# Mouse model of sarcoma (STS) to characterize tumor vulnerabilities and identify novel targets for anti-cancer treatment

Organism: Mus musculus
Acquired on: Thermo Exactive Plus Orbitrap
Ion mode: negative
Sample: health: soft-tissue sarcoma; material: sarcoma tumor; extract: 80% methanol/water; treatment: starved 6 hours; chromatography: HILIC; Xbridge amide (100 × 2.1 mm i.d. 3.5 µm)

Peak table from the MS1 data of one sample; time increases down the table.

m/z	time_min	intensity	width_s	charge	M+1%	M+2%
454.883	9.14	2.1e4	6	-	-	-
486.889	9.16	1.4e5	20	-	-	-
160.968	9.16	1.3e5	22	-	-	-
494.854	9.16	1.1e5	20	-	-	-
396.876	9.16	9.9e4	9	-	-	-
590.814	9.16	9.8e4	7	-	-	-
476.842	9.16	8.9e4	8	-	-	-
298.899	9.16	5.4e4	8	-	-	-
592.812	9.16	5.2e4	7	-	-	-
468.924	9.16	4.7e4	6	-	-	-
368.836	9.16	4.4e4	8	-	-	-
388.912	9.18	2.2e5	15	-	-	-
628.772	9.18	1.8e5	8	1	19	35
726.749	9.18	1.7e5	11	1	26	58
530.792	9.18	1.5e5	7	-	-	-
289.995	9.18	1.4e5	8	-	-	-
378.865	9.18	1.2e5	8	-	-	-
296.919	9.18	1.1e5	22	-	-	-
492.837	9.18	1.0e5	9	-	-	-
466.813	9.18	8.1e4	8	-	-	-
532.790	9.18	8.0e4	6	-	-	-
290.935	9.18	8.0e4	8	-	-	-
656.211	9.18	6.4e4	7	-	-	-
194.955	9.18	3.9e4	6	-	-	-
429.860	9.18	3.9e4	17	-	-	-
478.840	9.18	3.4e4	8	-	-	-
622.824	9.18	3.2e4	9	-	-	-
338.989	9.18	2.7e4	6	-	-	-
664.767	9.18	2.3e4	7	-	-	-
334.839	9.20	2.9e5	6	-	-	-
432.816	9.20	2.3e5	7	-	-	-
196.926	9.20	2.0e5	8	-	-	-
252.039	9.20	1.8e5	8	-	-	-
328.891	9.20	1.6e5	7	-	-	-
254.891	9.20	1.4e5	7	-	-	-
314.980	9.20	1.4e5	23	-	-	-
160.949	9.20	1.2e5	10	-	-	-
192.018	9.20	1.2e5	8	-	-	-
394.860	9.20	1.1e5	8	-	-	-
280.888	9.20	1.1e5	8	-	-	-
296.883	9.20	1.1e5	6	-	-	-
116.960	9.20	1.1e5	9	-	-	-
426.868	9.20	9.2e4	7	-	-	-
238.859	9.20	8.7e4	5	-	-	-
337.092	9.20	8.5e4	8	-	-	-
336.837	9.20	7.9e4	7	-	-	-
370.947	9.20	7.0e4	8	-	-	-
434.814	9.20	6.9e4	5	-	-	-
292.828	9.20	6.1e4	5	-	-	-
452.842	9.20	4.7e4	6	-	-	-
336.854	9.20	4.3e4	6	-	-	-
198.924	9.20	4.0e4	5	-	-	-
396.858	9.20	4.0e4	6	-	-	-
368.897	9.20	2.3e4	5	-	-	-
184.986	9.20	2.2e4	6	-	-	-
174.992	9.22	2.7e5	8	-	-	-
134.047	9.22	1.6e5	11	-	-	-
225.099	9.22	1.4e5	7	-	-	-
159.015	9.22	9.4e4	7	-	-	-
230.913	9.22	8.9e4	7	-	-	-
216.135	9.22	5.6e4	5	-	-	-
272.970	9.22	4.8e4	6	-	-	-
199.170	9.22	4.3e4	16	-	-	-
216.994	9.22	4.2e4	9	-	-	-
224.166	9.22	3.8e4	11	-	-	-
271.105	9.22	3.4e4	6	-	-	-
671.842	9.22	3.2e4	6	-	-	-
608.837	9.22	2.7e4	7	-	-	-
215.010	9.22	2.5e4	7	-	-	-
304.229	9.22	2.3e4	15	-	-	-
572.861	9.24	3.2e5	5	-	-	-
314.906	9.24	3.0e5	5	-	-	-
394.936	9.24	2.7e5	5	-	-	-
378.904	9.24	2.7e5	4	-	-	-
280.927	9.24	2.6e5	5	-	-	-
119.017	9.24	2.6e5	8	-	-	-
432.873	9.24	2.5e5	4	-	-	-
492.912	9.24	1.6e5	5	-	-	-
476.881	9.24	1.4e5	5	-	-	-
412.883	9.24	1.3e5	4	-	-	-
572.919	9.24	1.3e5	6	-	-	-
588.891	9.24	9.3e4	6	-	-	-
420.933	9.24	5.3e4	4	-	-	-
264.961	9.24	3.7e4	11	-	-	-
144.045	9.24	3.7e4	10	-	-	-
240.118	9.24	2.9e4	5	-	-	-
298.932	9.26	3.5e5	5	-	-	-
318.922	9.26	3.2e5	5	-	-	-
482.928	9.26	2.8e5	4	-	-	-
556.945	9.26	2.1e5	4	-	-	-
720.896	9.26	1.4e5	5	-	-	-
142.996	9.26	8.1e4	16	-	-	-
540.969	9.28	3.2e5	5	-	-	-
646.936	9.28	2.7e5	5	-	-	-
380.935	9.28	2.6e5	6	-	-	-
728.940	9.28	2.3e5	6	-	-	-
388.985	9.28	2.1e5	9	-	-	-
786.927	9.28	1.6e5	9	-	-	-
460.964	9.28	1.5e5	5	-	-	-
306.982	9.28	1.5e5	7	-	-	-
264.953	9.28	1.5e5	5	-	-	-
712.910	9.28	1.4e5	5	-	-	-
852.958	9.30	2.6e5	7	-	-	-
696.937	9.30	2.6e5	13	1	21	-
614.933	9.30	1.9e5	16	-	-	-
155.033	9.30	1.6e5	15	-	-	-
462.938	9.30	1.3e5	9	-	-	-
958.921	9.30	1.3e5	3	-	-	-
470.987	9.30	1.3e5	12	-	-	-
810.944	9.30	1.3e5	6	-	-	-
794.913	9.30	1.2e5	8	-	-	-
634.997	9.30	1.2e5	9	-	-	-
608.994	9.30	1.1e5	8	-	-	-
552.991	9.30	1.1e5	12	-	-	-
876.918	9.30	1.0e5	8	-	-	-
654.923	9.30	9.0e4	5	-	-	-
884.904	9.30	8.2e4	13	-	-	-
966.908	9.30	7.6e4	12	-	-	-
651.938	9.30	7.1e4	12	-	-	-
428.978	9.30	6.9e4	9	-	-	-
340.050	9.30	5.6e4	7	-	-	-
212.065	9.30	5.5e4	10	-	-	-
794.971	9.32	2.8e5	8	1	40	37
778.940	9.32	2.3e5	12	-	-	-
606.998	9.32	2.0e5	12	-	-	-
828.993	9.32	2.0e5	7	-	-	-
182.013	9.32	1.9e5	20	-	-	-
387.053	9.32	1.6e5	10	-	-	-
934.959	9.32	1.6e5	7	-	-	-
868.931	9.32	1.6e5	12	-	-	-
803.965	9.32	1.6e5	8	-	-	-
977.027	9.32	1.3e5	6	-	-	-
910.997	9.32	1.3e5	8	-	-	-
684.954	9.32	1.2e5	7	-	-	-
463.012	9.32	1.1e5	15	-	-	-
725.956	9.32	1.1e5	6	-	-	-
643.951	9.32	1.1e5	6	-	-	-
950.935	9.32	1.0e5	9	-	-	-
818.931	9.32	9.9e4	12	-	-	-
885.968	9.32	9.4e4	7	-	-	-
717.001	9.32	8.6e4	3	-	-	-
544.940	9.32	8.1e4	12	-	-	-
614.961	9.32	7.5e4	8	-	-	-
626.943	9.32	6.9e4	10	-	-	-
840.977	9.32	6.7e4	7	-	-	-
826.918	9.32	6.6e4	13	-	-	-
447.035	9.32	6.5e4	13	-	-	-
319.039	9.32	5.6e4	6	-	-	-
658.957	9.32	5.0e4	7	-	-	-
926.971	9.34	3.4e5	9	-	-	-
895.023	9.34	2.2e5	8	-	-	-
381.010	9.34	1.6e5	18	-	-	-
721.961	9.34	1.6e5	9	-	-	-
528.967	9.34	1.5e5	12	-	-	-
478.974	9.34	1.5e5	13	-	-	-
413.004	9.34	1.4e5	13	-	-	-
623.986	9.34	1.4e5	6	-	-	-
758.972	9.34	1.3e5	7	2	59	-
729.948	9.34	1.3e5	7	-	-	-
705.989	9.34	1.3e5	6	-	-	-
766.959	9.34	1.2e5	5	-	-	-
594.962	9.34	1.2e5	9	-	-	-
691.001	9.34	9.0e4	8	-	-	-
757.032	9.34	8.4e4	7	-	-	-
718.471	9.34	7.4e4	6	-	-	-
422.993	9.34	6.7e4	6	-	-	-
869.997	9.34	6.1e4	5	-	-	-
561.979	9.34	5.7e4	6	-	-	-
804.952	9.34	5.4e4	7	-	-	-
587.477	9.34	5.1e4	6	-	-	-
446.964	9.36	3.3e5	13	-	-	-
985.015	9.36	3.3e5	7	1	26	-
778.997	9.36	3.2e5	10	1	60	28
141.026	9.36	2.6e5	14	-	-	-
942.948	9.36	2.6e5	8	1	28	-
627.979	9.36	2.3e5	7	2	46	-
619.022	9.36	2.3e5	8	-	-	-
668.979	9.36	2.3e5	7	-	-	-
860.944	9.36	2.1e5	10	-	-	-
961.053	9.36	2.1e5	6	-	-	-
717.969	9.36	2.0e5	7	-	-	-
635.965	9.36	1.8e5	8	2	46	-
676.969	9.36	1.8e5	7	2	46	-
223.011	9.36	1.8e5	12	-	-	-
675.027	9.36	1.7e5	8	-	-	-
586.975	9.36	1.7e5	7	-	-	-
709.982	9.36	1.5e5	7	2	47	-
861.001	9.36	1.3e5	8	1	65	-
701.026	9.36	1.3e5	7	-	-	-
876.975	9.36	1.2e5	8	-	-	-
791.986	9.36	1.2e5	6	-	-	-
982.939	9.36	1.1e5	7	-	-	-
655.961	9.36	1.1e5	7	-	-	-
787.992	9.36	1.1e5	6	-	-	-
642.983	9.36	1.1e5	10	-	-	-
724.987	9.36	1.0e5	6	-	-	-
799.973	9.36	9.6e4	5	-	-	-
696.965	9.36	9.6e4	7	-	-	-
647.973	9.36	8.3e4	7	-	-	-
576.953	9.36	7.4e4	12	-	-	-
673.030	9.36	7.2e4	6	-	-	-
504.996	9.36	6.8e4	9	-	-	-
659.955	9.36	6.7e4	9	-	-	-
223.005	9.36	6.1e4	13	-	-	-
657.500	9.36	5.4e4	6	-	-	-
782.932	9.36	5.3e4	7	-	-	-
783.031	9.36	5.1e4	6	-	-	-
873.991	9.36	4.5e4	6	-	-	-
140.998	9.38	2.1e5	7	-	-	-
884.962	9.38	1.9e5	8	-	-	-
802.958	9.38	1.7e5	10	-	-	-
141.073	9.38	1.6e5	13	-	-	-
750.985	9.38	1.5e5	6	-	-	-
966.964	9.38	1.5e5	8	-	-	-
900.935	9.38	1.1e5	10	-	-	-
639.957	9.38	1.0e5	12	-	-	-
610.972	9.38	9.8e4	10	-	-	-
365.032	9.38	9.4e4	15	-	-	-
606.971	9.38	8.6e4	7	-	-	-
495.007	9.38	7.1e4	12	-	-	-
688.977	9.38	6.8e4	7	-	-	-
698.503	9.38	6.8e4	5	-	-	-
878.969	9.38	6.6e4	8	-	-	-
736.927	9.38	6.6e4	13	1	63	-
553.991	9.38	5.7e4	7	-	-	-
412.946	9.38	5.7e4	19	-	-	-
672.948	9.38	4.3e4	9	-	-	-
603.974	9.38	2.9e4	9	-	-	-
140.963	9.40	1.6e5	10	-	-	-
720.953	9.40	1.4e5	10	-	-	-
545.972	9.40	1.0e5	9	-	-	-
669.481	9.40	7.6e4	6	-	-	-
142.026	9.40	4.9e4	8	-	-	-
716.930	9.40	4.4e4	8	-	-	-
141.040	9.40	3.9e4	14	-	-	-
560.978	9.42	1.3e5	12	-	-	-
565.970	9.42	9.5e4	7	-	-	-
141.002	9.42	8.1e4	18	-	-	-
128.005	9.42	7.3e4	15	-	-	-
410.965	9.42	5.8e4	10	-	-	-
557.953	9.42	3.9e4	6	-	-	-
566.926	9.42	3.5e4	8	-	-	-
113.993	9.42	3.5e4	9	-	-	-
638.949	9.44	1.4e5	13	-	-	-
468.947	9.44	1.4e5	15	-	-	-
171.028	9.44	1.4e5	15	-	-	-
183.005	9.44	1.4e5	18	-	-	-
141.004	9.44	1.0e5	15	-	-	-
599.959	9.44	6.5e4	15	-	-	-
140.982	9.44	6.4e4	15	-	-	-
141.053	9.44	6.1e4	13	-	-	-
183.014	9.44	5.5e4	19	-	-	-
573.958	9.44	4.0e4	9	-	-	-
508.941	9.44	3.8e4	14	-	-	-
365.965	9.44	3.8e4	9	-	-	-
362.972	9.44	3.1e4	8	-	-	-
222.998	9.44	2.9e4	8	-	-	-
236.065	9.46	3.0e5	16	-	-	-
119.017	9.46	2.9e5	74	-	-	-
331.000	9.46	2.7e5	15	-	-	-
299.006	9.46	2.6e5	24	-	-	-
260.976	9.46	2.5e5	19	-	-	-
396.972	9.46	2.0e5	14	-	-	-
283.029	9.46	1.4e5	24	-	-	-
314.969	9.46	1.3e5	18	-	-	-
386.944	9.46	1.1e5	18	-	-	-
474.941	9.46	1.1e5	8	-	-	-
140.999	9.46	1.1e5	8	-	-	-
258.047	9.46	1.0e5	15	-	-	-
248.997	9.46	1.0e5	18	-	-	-
321.119	9.46	9.6e4	5	-	-	-
141.031	9.46	8.8e4	14	-	-	-
340.990	9.46	8.6e4	16	-	-	-
304.939	9.46	7.4e4	11	-	-	-
421.002	9.46	5.9e4	13	-	-	-
143.991	9.46	5.7e4	5	-	-	-
630.905	9.46	4.5e4	6	-	-	-
517.955	9.46	4.4e4	6	-	-	-
518.967	9.46	4.3e4	9	-	-	-
265.075	9.46	3.3e4	11	-	-	-
140.979	9.46	3.1e4	19	-	-	-
574.913	9.46	2.8e4	6	-	-	-
318.069	9.46	2.8e4	16	-	-	-
268.942	9.46	2.5e4	11	-	-	-
206.010	9.46	2.2e4	13	-	-	-
232.966	9.47	1.8e5	13	-	-	-
450.923	9.47	1.2e5	10	-	-	-
164.978	9.47	1.1e5	20	-	-	-
354.962	9.47	7.3e4	8	-	-	-
166.994	9.47	7.1e4	22	-	-	-
201.020	9.47	5.8e4	25	-	-	-
540.912	9.47	5.6e4	8	-	-	-
328.964	9.47	5.4e4	18	-	-	-
426.937	9.47	4.8e4	15	-	-	-
330.943	9.47	4.6e4	10	-	-	-
436.965	9.47	4.4e4	11	-	-	-
484.921	9.47	4.4e4	8	-	-	-
405.025	9.47	3.9e4	6	-	-	-
600.970	9.47	3.7e4	12	-	-	-
467.957	9.47	3.4e4	6	-	-	-
435.952	9.47	3.3e4	7	-	-	-
356.964	9.47	3.3e4	10	-	-	-
280.985	9.47	3.0e4	10	-	-	-
320.975	9.47	2.6e4	12	-	-	-
158.995	9.47	2.5e4	19	-	-	-
155.002	9.47	2.4e4	107	-	-	-
346.956	9.49	6.5e4	12	-	-	-
548.899	9.49	4.4e4	7	-	-	-
141.041	9.49	2.9e4	8	-	-	-
394.934	9.49	2.7e4	7	-	-	-
385.954	9.49	2.5e4	8	-	-	-
568.979	9.49	2.3e4	5	-	-	-
200.955	9.51	2.6e5	23	-	-	-
198.966	9.51	1.2e5	14	-	-	-
392.938	9.51	1.0e5	10	-	-	-
338.999	9.51	1.0e5	11	-	-	-
141.036	9.51	1.0e5	6	-	-	-
280.969	9.51	6.5e4	11	-	-	-
490.915	9.51	5.3e4	8	-	-	-
246.960	9.51	4.0e4	9	-	-	-
556.888	9.51	3.5e4	8	-	-	-
638.892	9.51	3.5e4	6	-	-	-
402.917	9.51	3.1e4	10	-	-	-
353.950	9.51	3.1e4	7	-	-	-
474.884	9.51	3.0e4	7	-	-	-
238.958	9.51	2.7e4	8	-	-	-
306.919	9.51	2.7e4	7	-	-	-
444.963	9.51	2.1e4	6	-	-	-
284.031	9.51	2.0e4	12	-	-	-
302.948	9.54	3.3e5	12	-	-	-
182.989	9.54	1.8e5	14	-	-	-
368.920	9.54	1.7e5	10	-	-	-
310.935	9.54	1.4e5	10	-	-	-
360.933	9.54	1.2e5	14	-	-	-
258.987	9.54	1.1e5	18	-	-	-
240.947	9.54	8.2e4	15	-	-	-
369.022	9.54	7.4e4	28	-	-	-
263.959	9.54	6.6e4	14	1	25	-
196.994	9.54	6.1e4	7	-	-	-
400.925	9.54	6.1e4	10	-	-	-
322.968	9.54	5.7e4	14	-	-	-
408.912	9.54	5.6e4	10	-	-	-
376.907	9.54	5.5e4	10	-	-	-
272.958	9.54	5.0e4	12	-	-	-
174.954	9.54	4.9e4	5	-	-	-
224.916	9.54	4.6e4	12	-	-	-
323.021	9.54	4.3e4	14	-	-	-
458.910	9.54	4.1e4	7	-	-	-
404.971	9.54	3.8e4	8	-	-	-
241.018	9.54	3.8e4	16	-	-	-
156.954	9.54	3.1e4	7	-	-	-
142.975	9.54	2.8e4	26	-	-	-
466.897	9.54	2.7e4	8	-	-	-
506.889	9.54	2.3e4	5	-	-	-
300.010	9.54	2.3e4	10	-	-	-
367.197	9.54	2.3e4	11	-	-	-
338.930	9.54	2.3e4	5	-	-	-
138.999	9.54	2.0e4	10	-	-	-
263.097	9.54	2.0e4	8	-	-	-
354.973	9.54	2.0e4	13	-	-	-
164.956	9.54	1.9e4	8	-	-	-
160.962	9.54	1.8e4	12	-	-	-
564.875	9.54	1.7e4	5	-	-	-
370.935	9.54	1.6e4	6	-	-	-
341.026	9.54	1.5e4	10	-	-	-
272.901	9.54	1.4e4	11	-	-	-
188.939	9.56	3.4e5	13	-	-	-
172.958	9.56	2.8e5	6	-	-	-
228.932	9.56	1.9e5	12	-	-	-
286.917	9.56	1.9e5	13	1	7	9
162.960	9.56	1.8e5	10	-	-	-
154.947	9.56	1.6e5	6	-	-	-
256.996	9.56	1.1e5	19	-	-	-
318.922	9.56	7.1e4	14	-	-	-
326.909	9.56	7.1e4	14	-	-	-
294.904	9.56	6.5e4	10	-	-	-
190.955	9.56	5.2e4	10	-	-	-
248.940	9.56	4.7e4	14	-	-	-
345.215	9.56	4.2e4	27	-	-	-
334.897	9.56	4.2e4	12	-	-	-
173.957	9.56	3.5e4	5	-	-	-
392.881	9.56	3.3e4	8	-	-	-
294.961	9.56	3.2e4	13	-	-	-
246.063	9.56	3.1e4	31	-	-	-
296.943	9.56	3.0e4	12	-	-	-
216.976	9.56	2.9e4	9	-	-	-
280.957	9.56	2.8e4	12	-	-	-
256.921	9.56	2.6e4	13	-	-	-
171.007	9.56	2.5e4	63	-	-	-
448.004	9.56	2.2e4	17	-	-	-
137.036	9.56	2.1e4	30	-	-	-
288.932	9.56	2.0e4	9	-	-	-
362.960	9.56	2.0e4	9	-	-	-
101.002	9.56	1.8e4	13	-	-	-
416.899	9.56	1.8e4	8	-	-	-
360.972	9.56	1.7e4	10	-	-	-
264.908	9.56	1.5e4	9	-	-	-
424.886	9.56	1.5e4	9	-	-	-
482.871	9.56	1.4e4	8	-	-	-
432.874	9.56	1.3e4	9	-	-	-
